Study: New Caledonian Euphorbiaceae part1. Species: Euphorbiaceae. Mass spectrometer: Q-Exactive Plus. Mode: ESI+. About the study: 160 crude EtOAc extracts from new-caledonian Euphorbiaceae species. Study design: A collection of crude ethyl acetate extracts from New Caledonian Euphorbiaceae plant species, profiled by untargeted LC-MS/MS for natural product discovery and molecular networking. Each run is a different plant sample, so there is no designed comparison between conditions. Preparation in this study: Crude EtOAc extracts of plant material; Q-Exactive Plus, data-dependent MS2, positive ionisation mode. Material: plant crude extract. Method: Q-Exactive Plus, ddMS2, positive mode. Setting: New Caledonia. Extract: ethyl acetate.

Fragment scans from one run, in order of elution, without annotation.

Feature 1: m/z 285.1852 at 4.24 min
93.0703: 17.6
95.0859: 19.2
105.0702: 100.0
119.0857: 28.8
133.1012: 13.4
145.1011: 23.1
183.1168: 15.6
239.1796: 21.6
267.1743: 22.6
285.1851: 36.1

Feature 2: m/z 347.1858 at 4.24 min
93.0702: 67.8
95.0858: 47.8
105.0703: 44.0
107.0858: 100.0
111.0443: 46.8
121.0649: 51.4
125.0597: 61.7
139.0753: 85.3
283.1689: 67.3
301.1806: 42.9

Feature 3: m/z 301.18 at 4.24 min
93.0703: 54.3
95.0858: 23.5
105.0701: 19.7
107.0858: 100.0
111.0443: 34.2
121.0649: 30.8
135.0804: 36.2
139.0752: 39.0
145.1011: 27.6
283.1693: 28.1

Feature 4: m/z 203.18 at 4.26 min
81.0704: 36.4
95.0859: 54.4
105.0701: 83.3
109.1014: 45.1
119.0857: 54.1
121.1013: 26.9
133.1012: 69.0
147.1167: 100.0
161.1324: 36.3
203.1794: 99.0

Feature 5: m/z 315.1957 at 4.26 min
81.0340: 57.1
93.0703: 47.8
95.0495: 58.9
95.0860: 47.3
97.0651: 69.1
107.0858: 74.0
125.0598: 100.0
175.1481: 51.7
269.1900: 48.3
315.1951: 55.1

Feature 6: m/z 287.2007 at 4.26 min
93.0702: 100.0
95.0859: 77.3
105.0701: 68.9
107.0858: 84.6
109.1013: 49.9
119.0856: 48.5
121.1013: 98.8
135.1168: 47.4
139.0754: 49.5
241.1948: 56.0

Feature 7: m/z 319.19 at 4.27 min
93.0703: 56.1
95.0859: 51.9
105.0702: 76.3
107.0858: 100.0
121.0649: 86.0
121.1012: 52.4
135.0803: 56.5
135.1167: 83.6
145.1013: 61.7
255.1739: 55.0

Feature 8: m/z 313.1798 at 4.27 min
81.0340: 57.0
95.0495: 100.0
105.0701: 86.1
109.0650: 38.6
119.0857: 37.8
121.0648: 54.8
173.1324: 48.4
267.1740: 89.0
295.1695: 38.0
313.1790: 74.6

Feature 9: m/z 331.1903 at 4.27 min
81.0704: 45.7
93.0702: 43.8
95.0859: 60.3
105.0701: 98.5
107.0858: 100.0
119.0856: 50.3
121.1013: 49.2
133.1012: 40.6
145.1012: 36.1
147.1167: 31.6

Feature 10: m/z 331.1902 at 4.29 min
81.0705: 34.5
93.0704: 48.8
95.0860: 55.0
105.0703: 100.0
107.0859: 90.7
119.0857: 47.8
121.1014: 53.8
133.1012: 39.6
145.1012: 41.6
189.1636: 27.9

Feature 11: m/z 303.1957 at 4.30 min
81.0703: 67.4
95.0859: 85.8
97.0651: 100.0
105.0701: 46.8
107.0858: 53.1
119.0856: 66.9
121.1013: 51.3
133.1012: 63.9
285.1843: 65.2
303.1946: 60.3

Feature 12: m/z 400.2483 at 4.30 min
63.9340: 33.9
86.0605: 73.0
98.0603: 100.0
107.0858: 39.0
121.1013: 85.0
135.0806: 40.2
164.0702: 47.6
241.1956: 32.4
251.1795: 31.5
269.1900: 46.7

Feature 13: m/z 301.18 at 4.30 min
95.0858: 41.3
105.0700: 38.2
107.0857: 49.5
121.0650: 38.0
137.0960: 100.0
145.1011: 47.4
191.1429: 64.1
255.1745: 41.6
283.1688: 73.3
301.1786: 36.3

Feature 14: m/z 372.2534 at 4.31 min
86.0604: 64.6
98.0604: 100.0
107.0858: 43.2
121.1012: 86.8
135.0803: 45.8
135.1167: 31.2
164.0704: 53.0
241.1949: 31.2
251.1792: 34.5
269.1897: 57.3

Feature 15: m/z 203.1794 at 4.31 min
81.0704: 36.0
95.0859: 61.0
105.0702: 46.0
107.0858: 27.1
109.1014: 56.9
119.0857: 41.2
133.1012: 41.9
147.1168: 84.2
161.1325: 27.7
203.1794: 100.0

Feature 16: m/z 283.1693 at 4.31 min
145.1012: 29.0
157.1012: 22.4
181.1011: 27.3
183.1169: 22.7
195.1167: 34.3
223.1479: 28.4
237.1637: 56.8
255.1742: 32.7
265.1588: 28.7
283.1693: 100.0

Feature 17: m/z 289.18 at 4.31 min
81.0704: 31.7
93.0703: 40.7
95.0860: 44.9
105.0702: 66.1
119.0857: 74.8
121.1014: 33.3
123.0805: 41.3
125.0599: 39.9
139.0753: 44.7
289.1797: 100.0

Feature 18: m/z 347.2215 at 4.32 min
79.0547: 23.9
81.0704: 34.3
93.0703: 26.3
95.0860: 31.7
105.0702: 23.6
107.0858: 41.7
109.1015: 42.5
121.1014: 30.1
125.0598: 100.0
139.0753: 22.8

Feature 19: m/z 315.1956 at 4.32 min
81.0340: 56.4
81.0703: 43.2
93.0703: 39.6
95.0495: 45.6
97.0651: 87.3
107.0857: 49.9
125.0598: 100.0
269.1899: 39.1
297.1847: 39.6
315.1947: 41.5

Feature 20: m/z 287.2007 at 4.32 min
81.0704: 50.9
93.0703: 89.5
95.0859: 78.4
105.0701: 56.3
107.0858: 64.6
109.1014: 57.4
121.1013: 100.0
149.1323: 54.1
241.1948: 51.5
287.2004: 51.5

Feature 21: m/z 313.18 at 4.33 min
81.0339: 14.7
95.0858: 21.6
105.0701: 23.8
135.0803: 14.5
211.1122: 12.1
239.1428: 30.5
249.1642: 18.9
267.1742: 84.6
268.1781: 16.2
313.1796: 100.0

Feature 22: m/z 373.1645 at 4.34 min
95.0131: 100.0
143.0855: 18.1
157.1010: 30.8
161.0958: 17.3
185.0959: 56.5
203.1062: 18.5
231.1012: 36.4
263.1277: 74.5
295.1326: 23.4
323.1275: 19.8

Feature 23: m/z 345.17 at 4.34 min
81.0703: 27.4
95.0859: 24.4
111.0078: 40.5
125.0598: 61.0
171.1167: 24.8
173.1324: 61.6
201.1273: 56.9
219.1380: 24.0
243.1378: 18.0
345.1692: 100.0

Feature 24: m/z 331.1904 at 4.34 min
81.0704: 41.3
93.0703: 39.6
95.0860: 57.3
105.0702: 97.3
107.0859: 100.0
119.0858: 56.2
121.1015: 50.6
133.1013: 35.4
145.1012: 42.0
147.1170: 28.6

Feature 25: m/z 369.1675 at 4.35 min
81.0696: 1.4
136.9053: 1.3
149.0206: 11.0
213.1626: 1.9
307.1672: 11.2
325.1776: 63.7
325.2164: 2.3
326.1801: 9.9
343.4000: 1.3
369.1674: 100.0

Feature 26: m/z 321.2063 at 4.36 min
81.0703: 48.7
93.0702: 46.1
95.0858: 57.2
101.0237: 29.4
107.0857: 35.7
109.1014: 50.9
121.1013: 100.0
135.1166: 43.6
149.1323: 65.0
155.0702: 30.5

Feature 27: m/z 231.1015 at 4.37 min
142.0776: 22.9
143.0855: 28.6
157.1011: 100.0
159.1167: 20.5
161.0960: 19.6
171.0803: 19.8
175.0753: 26.5
185.0959: 46.7
189.0909: 18.7
203.1064: 23.1

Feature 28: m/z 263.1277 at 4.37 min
143.0854: 38.4
157.1011: 100.0
161.0960: 41.3
171.0803: 35.5
175.0753: 54.8
175.1116: 50.0
185.0960: 94.0
189.0909: 35.4
203.1066: 95.9
231.1015: 32.1

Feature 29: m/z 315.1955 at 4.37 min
81.0339: 52.5
81.0702: 37.5
95.0494: 52.2
97.0649: 54.2
107.0857: 43.0
125.0597: 100.0
175.1478: 57.6
221.1531: 61.5
269.1897: 54.1
315.1949: 40.1

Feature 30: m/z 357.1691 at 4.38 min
95.0495: 24.7
121.0284: 47.4
223.1116: 21.7
233.1320: 25.4
251.1425: 69.7
279.1375: 43.2
297.1481: 100.0
298.1517: 15.4
325.1430: 34.6
357.1663: 17.4
